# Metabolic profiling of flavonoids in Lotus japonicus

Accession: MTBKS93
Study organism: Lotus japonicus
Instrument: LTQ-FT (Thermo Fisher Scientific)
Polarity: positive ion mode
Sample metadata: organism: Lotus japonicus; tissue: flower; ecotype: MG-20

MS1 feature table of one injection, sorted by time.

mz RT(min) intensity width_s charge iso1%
704.2130 6.58 7.3e4 10 2 49
707.2214 6.58 6.9e4 18 1 26
875.2708 6.58 5.6e4 7 2 62
365.1051 6.58 5.1e4 4 1 12
867.7835 6.58 2.4e4 7 - -
883.2572 6.58 2.2e4 6 2 63
490.2128 6.58 1.7e4 7 - -
725.2454 6.58 1.6e4 7 - -
237.5885 6.59 2.1e4 8 2 28
1046.8292 6.59 2.1e4 6 - -
376.0379 6.61 3.8e4 27 - -
696.2242 6.61 3.1e4 9 - -
867.2817 6.61 2.9e4 9 - -
1027.3815 6.63 2.6e4 10 1 49
252.0960 6.63 1.8e4 6 - -
533.1545 6.65 5.1e4 3 2 40
609.2686 6.67 9.4e4 5 - -
666.2449 6.67 2.7e4 7 1 26
609.1902 6.72 1.9e4 8 1 18
1124.6433 6.73 5.2e4 3 - -
378.0343 6.74 1.2e5 3 1 18
335.0647 6.74 6.1e4 4 - -
551.3537 6.74 1.7e4 8 - -
1140.6539 6.75 8.1e4 30 - -
382.0836 6.78 7.0e4 3 - -
774.1374 6.80 1.7e4 8 - -
394.0654 6.83 1.6e4 7 - -
1141.6578 6.86 3.0e4 29 - -
605.2033 6.86 2.6e4 9 - -
811.4177 6.88 2.6e4 29 - -
744.0825 6.89 3.3e4 11 - -
1141.6077 6.90 1.9e4 4 - -
810.9158 6.94 5.4e4 30 - -
249.0367 6.94 2.1e4 6 - -
249.2058 6.94 1.8e4 10 - -
566.1749 6.95 1.8e4 6 - -
443.1369 6.95 1.7e4 6 - -
475.1691 6.95 1.6e4 8 - -
821.1955 6.97 1.7e4 9 - -
343.1346 6.97 1.7e4 7 - -
1118.7215 6.99 2.4e4 11 1 90
445.1919 7.00 8.3e4 3 - -
1123.6772 7.00 9.8e4 27 1 64
810.4140 7.00 6.4e4 30 - -
643.1479 7.00 4.1e4 6 - -
737.2456 7.00 3.7e4 6 - -
622.2186 7.00 2.5e4 3 - -
445.1641 7.01 5.8e4 4 - -
441.1106 7.02 6.2e4 4 - -
255.0974 7.02 4.5e4 5 - -
607.2076 7.05 1.7e4 5 - -
811.3182 7.06 5.2e4 2 - -
645.1636 7.06 4.8e4 6 - -
201.1232 7.08 7.4e4 3 - -
440.1761 7.08 6.3e4 4 - -
762.2654 7.08 4.9e4 4 - -
312.1650 7.08 3.2e4 4 - -
428.1761 7.08 2.9e4 4 - -
722.2705 7.08 2.4e4 3 - -
683.1431 7.08 2.2e4 4 - -
338.1445 7.09 3.0e4 5 - -
1101.6538 7.10 2.4e4 4 - -
613.1590 7.11 1.1e5 7 - -
482.1072 7.11 3.4e4 10 - -
461.2055 7.11 2.1e4 10 - -
378.0345 7.12 7.8e4 3 - -
366.2847 7.12 4.2e4 6 - -
401.2393 7.12 3.9e4 6 - -
1139.5987 7.13 6.7e4 2 - -
460.2022 7.14 8.7e4 12 - -
324.2379 7.14 1.6e4 10 - -
428.1761 7.15 1.8e4 7 - -
381.0790 7.17 3.5e4 6 - -
809.3964 7.18 2.6e4 9 - -
610.2746 7.19 4.4e4 4 - -
249.2056 7.20 1.9e4 4 - -
613.1454 7.21 3.3e4 3 - -
1141.6569 7.24 6.8e4 32 - -
380.0306 7.24 5.0e4 3 - -
365.1051 7.25 1.6e4 8 - -
360.1499 7.28 2.8e4 8 - -
366.2847 7.29 3.2e4 4 - -
249.2058 7.29 1.8e4 6 - -
569.8264 7.29 1.6e4 23 - -
1126.6877 7.30 2.3e4 5 - -
1140.5794 7.32 7.1e4 6 - -
475.1767 7.33 4.0e4 46 - -
816.9843 7.34 4.2e4 13 1 32
814.9867 7.34 3.8e4 13 1 40
360.1498 7.34 2.6e4 4 - -
812.9897 7.34 1.6e4 13 - -
1218.7733 7.36 2.9e4 17 1 56
249.2058 7.40 2.0e4 9 - -
360.1498 7.42 3.3e4 7 - -
561.8395 7.45 1.9e4 158 2 65
609.2721 7.49 9.2e4 3 - -
365.1051 7.50 2.0e4 10 - -
1141.6008 7.51 3.7e4 5 - -
361.1509 7.52 3.0e4 3 - -
376.0379 7.53 5.1e4 42 - -
360.1498 7.53 2.8e4 10 - -
249.2058 7.54 1.9e4 5 - -
613.1482 7.63 3.6e4 6 - -
287.1622 7.63 3.6e4 3 - -
249.2058 7.64 2.0e4 6 - -
1124.6431 7.71 8.2e4 4 - -
360.1498 7.72 2.7e4 10 - -
378.0348 7.73 4.7e4 8 - -
249.2058 7.73 2.1e4 10 - -
365.1047 7.79 7.9e4 4 - -
379.0377 7.79 3.6e4 3 - -
1124.6438 7.80 8.8e4 4 - -
308.0909 7.90 4.2e4 18 - -
360.1498 7.90 1.8e4 10 - -
249.2058 7.94 2.3e4 12 - -
377.0390 7.98 2.6e4 3 - -
570.3282 8.00 1.7e4 39 - -
381.0782 8.02 8.6e4 3 - -
1102.6530 8.02 2.4e4 4 - -
376.0378 8.03 4.4e4 9 - -
360.1498 8.03 1.7e4 9 - -
376.0378 8.09 3.9e4 9 - -
378.0349 8.11 3.8e4 12 - -
249.2058 8.14 2.5e4 8 - -
308.0897 8.20 1.2e5 2 - -
1140.5928 8.20 6.7e4 2 - -
609.2704 8.21 1.0e5 5 - -
1124.6389 8.21 7.6e4 3 - -
365.1052 8.21 3.1e4 3 - -
378.0349 8.23 3.8e4 17 - -
249.2059 8.25 2.1e4 6 - -
1140.6151 8.27 6.5e4 4 - -
610.2677 8.27 4.1e4 3 - -
271.1859 8.29 6.1e4 4 - -
377.0448 8.35 4.7e4 3 - -
308.0894 8.37 8.2e4 3 - -
249.2058 8.37 2.3e4 5 - -
1124.6430 8.38 8.0e4 2 - -
1140.6037 8.38 7.0e4 8 1 45
249.2057 8.47 2.0e4 3 - -
540.9501 8.49 2.4e4 5 - -
378.0348 8.50 3.4e4 5 - -
377.0413 8.54 3.3e4 4 - -
380.0326 8.56 4.0e4 3 - -
376.0379 8.58 4.2e4 34 - -
378.0349 8.58 3.4e4 9 - -
1123.6339 8.59 1.1e5 5 - -
381.0790 8.59 3.5e4 4 - -
249.2059 8.61 2.3e4 9 - -
308.0885 8.67 5.1e4 4 - -
1123.5916 8.71 1.2e5 5 - -
249.2059 8.77 2.0e4 4 - -
378.0349 8.78 3.5e4 8 1 17
376.0379 8.83 3.2e4 5 1 26
380.0323 8.85 4.6e4 3 - -
249.2058 8.88 2.0e4 6 - -
378.0349 8.91 3.4e4 7 - -
378.0347 8.97 2.9e4 3 - -
376.0379 8.99 3.3e4 10 - -
249.2058 8.99 2.5e4 5 - -
249.2058 9.03 1.8e4 3 - -
1141.6070 9.09 2.2e4 3 - -
249.2058 9.11 2.3e4 5 - -
1140.6053 9.12 6.7e4 4 - -
379.0389 9.12 1.7e4 3 - -
1124.6384 9.17 1.1e5 8 - -
570.8242 9.18 2.9e4 3 - -
609.2691 9.20 1.0e5 3 - -
378.0349 9.20 3.6e4 38 - -
365.1058 9.25 2.7e4 2 - -
360.1490 9.28 2.8e4 3 - -
249.2059 9.31 2.4e4 8 - -
609.2663 9.32 1.0e5 5 - -
381.0783 9.32 2.5e4 5 - -
1124.6331 9.36 7.6e4 3 - -
376.0379 9.41 3.8e4 31 - -
348.0692 9.42 2.4e4 3 - -
249.2057 9.44 2.3e4 4 - -
569.8265 9.45 2.0e4 132 - -
609.2728 9.48 9.3e4 4 - -
271.1878 9.48 5.9e4 3 - -
249.2058 9.49 2.0e4 3 - -
551.3525 9.54 4.1e4 6 - -
810.3878 9.56 4.4e4 4 - -
1140.6055 9.61 7.9e4 2 - -
816.9839 9.63 1.7e4 28 - -
379.8834 9.65 3.7e4 3 - -
378.0349 9.66 3.9e4 26 1 19
207.1603 9.68 6.9e4 3 - -
1142.6589 9.68 2.1e4 43 - -
249.2058 9.69 2.0e4 8 - -
379.8921 9.70 3.2e4 3 - -
287.1600 9.72 2.5e4 3 - -
814.9872 9.72 1.7e4 31 - -
360.1483 9.73 3.2e4 2 - -
376.0379 9.75 3.9e4 14 - -
249.2058 9.75 2.6e4 4 - -
381.0781 9.76 3.3e4 4 - -
379.8873 9.79 4.4e4 3 - -
365.1073 9.79 3.2e4 5 - -
271.1880 9.86 8.1e4 3 - -
379.8814 9.87 3.5e4 3 - -
228.1341 9.91 3.9e4 3 - -
249.2058 9.92 1.9e4 3 - -
205.1182 9.94 2.4e4 4 - -
1124.6347 9.95 8.4e4 6 - -
1140.6065 9.95 7.0e4 5 - -
809.3960 9.96 2.6e4 8 - -
401.2394 9.96 1.7e4 3 - -
664.1160 9.97 9.7e4 5 - -
609.2673 10.01 7.6e4 3 - -
308.0909 10.02 6.8e4 6 1 12
249.2058 10.05 2.3e4 8 - -
271.1859 10.07 5.3e4 3 - -
609.2665 10.09 1.1e5 3 - -
1140.6037 10.09 8.7e4 4 - -
379.8831 10.09 4.2e4 3 - -
378.0348 10.11 3.4e4 5 - -
308.0912 10.17 5.5e4 3 - -
379.8839 10.17 3.6e4 4 - -
360.1491 10.20 4.3e4 3 - -
561.8393 10.21 1.6e4 40 - -
482.1067 10.22 1.9e4 4 - -
1126.6843 10.23 1.9e4 7 - -
249.2058 10.24 2.3e4 3 - -
378.0349 10.28 4.3e4 21 - -
609.2679 10.31 1.1e5 4 - -
249.2058 10.32 2.1e4 6 - -
1124.6367 10.37 5.3e4 3 - -
376.0379 10.38 4.0e4 40 - -
230.9897 10.38 1.7e4 5 - -
249.2058 10.41 2.3e4 10 - -
381.0803 10.42 3.1e4 3 - -
407.0429 10.43 2.4e4 8 - -
407.0274 10.44 3.3e4 2 - -
409.0192 10.44 3.1e4 4 - -
230.9899 10.44 1.8e4 4 - -
599.0571 10.46 1.7e4 20 - -
615.0348 10.49 4.8e4 23 - -
376.0379 10.50 4.5e4 13 - -
404.0345 10.50 2.5e4 18 - -
1123.6038 10.51 1.2e5 3 - -
378.0349 10.52 4.2e4 7 - -
540.6108 10.53 2.7e4 4 - -
1141.6607 10.53 2.0e4 3 - -
210.0606 10.53 2.1e4 4 - -
1139.6000 10.54 2.6e4 4 - -
407.0430 10.55 2.7e4 8 - -
438.9802 10.55 2.3e4 18 - -
379.0381 10.58 2.8e4 3 - -
249.2058 10.61 2.4e4 6 - -
360.1490 10.62 3.4e4 3 - -
438.9800 10.63 1.7e4 6 - -
1123.6356 10.65 8.8e4 3 1 107
1102.4753 10.65 6.4e4 4 - -
437.9724 10.66 1.7e4 28 - -
249.2058 10.69 2.5e4 8 - -
1123.6088 10.72 1.1e5 4 - -
540.6116 10.72 2.2e4 14 - -
818.9809 10.72 1.9e4 28 - -
551.3514 10.79 2.8e4 37 - -
1140.6059 10.81 2.1e4 2 - -
609.2716 10.86 1.1e5 4 - -
249.2058 10.86 2.2e4 8 - -
1140.6067 10.89 2.5e4 2 - -
381.1334 10.92 3.8e4 3 - -
609.2641 10.94 7.7e4 3 - -
378.0349 10.96 3.7e4 13 1 15
1140.6542 10.99 6.1e4 23 - -
249.2058 10.99 2.2e4 8 - -
1125.6450 11.00 4.7e4 5 - -
380.0319 11.00 4.4e4 3 - -
810.3955 11.01 5.1e4 3 - -
1139.6502 11.02 8.6e4 26 - -
1141.6572 11.02 2.1e4 21 - -
266.2324 11.02 1.7e4 21 - -
810.3947 11.06 4.4e4 3 - -
381.1323 11.10 2.2e4 7 - -
250.2100 11.11 2.8e4 5 - -
379.0378 11.14 1.8e4 3 - -
609.2710 11.16 1.2e5 5 - -
1139.6032 11.17 3.9e4 4 - -
376.0379 11.18 3.8e4 23 - -
381.0766 11.20 6.9e4 3 - -
378.0349 11.21 4.0e4 11 - -
609.2686 11.23 1.1e5 5 1 60
376.0378 11.24 4.1e4 7 - -
816.9844 11.24 3.4e4 54 - -
814.9869 11.24 2.9e4 75 - -
1125.6454 11.25 3.2e4 2 - -
615.0349 11.26 3.1e4 17 - -
249.2056 11.27 2.6e4 3 - -
377.0406 11.28 3.5e4 2 - -
378.0349 11.32 3.7e4 12 - -
381.1311 11.34 5.6e4 3 - -
1139.5968 11.36 3.3e4 3 - -
381.0806 11.42 5.1e4 4 - -
540.6108 11.42 3.0e4 3 - -
438.9802 11.42 2.8e4 4 - -
446.9773 11.42 2.0e4 2 - -
1118.7212 11.44 5.3e4 138 1 67
376.0379 11.51 4.0e4 14 - -
249.2059 11.51 2.4e4 9 - -
1139.5997 11.53 7.0e4 2 - -
1126.6838 11.58 2.3e4 18 - -
378.0349 11.58 3.6e4 16 - -
381.0814 11.61 2.3e4 3 - -
271.1894 11.63 6.0e4 3 - -
322.1037 11.63 1.9e4 3 - -
380.0331 11.64 4.3e4 3 - -
360.1515 11.67 2.0e4 3 - -
1139.6085 11.72 6.8e4 3 - -
249.2058 11.73 2.2e4 4 - -
322.1043 11.77 3.9e4 3 - -
570.3265 11.78 1.7e4 14 - -
287.1620 11.80 3.0e4 4 - -
428.1772 11.80 2.5e4 3 - -
378.0349 11.80 3.0e4 13 - -
249.2058 11.80 2.2e4 5 - -
266.2324 11.84 1.6e4 10 - -
1141.6087 11.88 3.6e4 3 - -
249.2058 11.93 2.4e4 6 - -
1125.6442 11.94 6.6e4 4 - -
1141.6575 11.94 4.6e4 82 - -
378.0347 11.99 3.1e4 4 - -
609.2628 12.05 1.0e5 4 - -
249.2058 12.05 2.0e4 6 - -
627.1565 12.09 3.4e4 4 - -
249.2058 12.10 2.6e4 6 - -
380.0330 12.13 3.7e4 2 - -
317.0952 12.15 2.0e4 5 - -
561.8393 12.18 2.5e4 70 1 28
317.0952 12.21 4.6e4 5 - -
249.2058 12.21 2.1e4 6 - -
333.0616 12.22 5.6e4 3 - -
1126.6867 12.28 2.9e4 38 - -
317.0953 12.32 6.1e4 17 - -
295.1134 12.32 4.5e4 8 - -
379.0380 12.35 1.7e4 3 - -
249.2058 12.35 2.0e4 9 - -
307.0799 12.36 3.8e4 4 - -
380.0303 12.38 4.3e4 3 - -
810.3854 12.38 3.5e4 2 - -
1139.6085 12.39 1.1e5 3 - -
378.0349 12.40 3.5e4 18 - -
279.1547 12.43 1.6e4 5 - -
810.3888 12.45 3.4e4 4 - -
357.0249 12.47 3.2e4 3 - -
629.1725 12.49 2.4e4 6 - -
249.2059 12.49 1.8e4 7 - -
378.0348 12.51 3.6e4 7 - -
322.1064 12.51 2.3e4 5 - -
628.1778 12.56 3.4e4 24 - -
317.0954 12.57 8.3e4 10 1 12
295.1134 12.59 4.9e4 8 - -
349.0327 12.59 1.8e4 27 - -
480.1134 12.63 7.9e4 30 1 18
333.0692 12.63 1.6e4 10 - -
295.1133 12.65 5.4e4 5 1 15
380.0326 12.66 8.0e4 3 - -
333.0581 12.66 7.7e4 3 - -
322.1061 12.67 8.9e4 3 - -
349.0327 12.68 1.6e4 6 - -
359.0231 12.71 2.5e4 3 - -
627.1563 12.74 6.6e4 3 - -
338.2550 12.75 2.4e4 3 - -
1140.6052 12.82 7.2e4 4 - -
380.3004 12.84 6.8e4 8 - -
839.4066 12.85 8.1e4 15 1 45
474.2179 12.85 2.3e4 12 - -
338.2534 12.87 1.7e4 8 - -
380.3005 12.88 6.1e4 10 1 19
1140.6024 12.89 4.9e4 3 - -
1233.7925 12.90 5.8e4 17 - -
1232.7896 12.95 8.8e4 13 - -
1234.7955 12.95 2.6e4 14 - -
378.0349 12.96 4.2e4 10 - -
1101.6547 12.96 1.7e4 7 - -
609.2684 12.99 1.1e5 3 - -
1139.6115 12.99 3.4e4 2 - -
1124.6268 13.02 8.8e4 4 1 49
1102.4734 13.02 7.3e4 4 - -
249.2058 13.04 1.8e4 6 - -
414.2344 13.09 2.0e4 10 - -
376.0379 13.10 5.3e4 100 1 22
349.9931 13.11 3.1e4 3 - -
1124.6352 13.13 1.1e5 2 - -
1101.6577 13.13 4.5e4 3 - -
365.1061 13.13 3.4e4 3 - -
816.9843 13.13 4.4e4 32 - -
483.0654 13.15 2.9e4 34 - -
611.2864 13.16 1.6e4 9 - -
242.0351 13.18 9.1e4 3 - -
1124.6411 13.18 8.9e4 3 - -
249.2058 13.20 2.1e4 7 - -
378.0349 13.23 5.2e4 5 - -
664.2291 13.23 4.0e4 24 - -
349.9905 13.24 5.3e4 3 - -
351.0022 13.26 2.6e4 4 - -
812.9897 13.28 1.9e4 32 - -
